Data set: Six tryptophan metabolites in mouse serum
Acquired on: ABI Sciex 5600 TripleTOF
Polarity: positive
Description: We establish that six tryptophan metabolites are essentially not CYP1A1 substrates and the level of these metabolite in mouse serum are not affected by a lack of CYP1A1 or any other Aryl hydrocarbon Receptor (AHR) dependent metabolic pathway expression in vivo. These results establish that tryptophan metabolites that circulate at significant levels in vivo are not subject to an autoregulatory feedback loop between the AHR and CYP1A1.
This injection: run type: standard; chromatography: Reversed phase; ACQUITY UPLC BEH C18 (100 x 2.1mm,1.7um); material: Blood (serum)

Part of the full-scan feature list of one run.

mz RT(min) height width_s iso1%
258.251 1.63 1.6e2 24 -
145.035 1.63 1.4e2 10 -
151.036 1.63 1.3e2 24 -
368.266 1.63 1.3e2 19 -
398.763 1.63 1.2e2 19 -
313.906 1.63 1.2e2 38 -
237.864 1.63 1.1e2 19 -
275.161 1.63 1.1e2 14 -
341.095 1.63 1.0e2 24 -
90.946 1.63 8.3e1 29 -
281.051 1.63 8.2e1 14 -
146.936 1.63 7.9e1 33 -
312.836 1.63 7.7e1 17 -
216.129 1.63 6.4e1 17 -
91.053 1.63 6.2e1 10 -
215.090 1.63 4.8e1 17 -
304.893 1.67 9.0e1 24 -
297.083 1.67 8.0e1 24 -
290.889 1.67 6.4e1 21 -
329.159 1.67 6.0e1 17 -
270.888 1.67 4.5e1 19 -
97.968 1.70 7.8e2 121 -
271.263 1.70 7.6e1 29 -
196.913 1.70 5.2e1 21 -
56.942 1.74 1.9e2 26 -
100.931 1.74 7.7e1 14 -
183.963 1.74 6.8e1 19 -
357.189 1.78 1.7e2 36 -
230.889 1.78 1.7e2 24 -
99.969 1.78 1.4e2 81 -
429.245 1.78 1.4e2 38 -
327.178 1.78 1.3e2 24 -
95.016 1.78 1.0e2 33 -
184.059 1.78 9.5e1 21 -
459.256 1.78 9.0e1 12 -
414.268 1.78 9.0e1 31 -
279.096 1.78 8.0e1 14 -
235.169 1.78 7.3e1 69 -
136.925 1.78 6.9e1 19 -
201.888 1.78 6.8e1 33 -
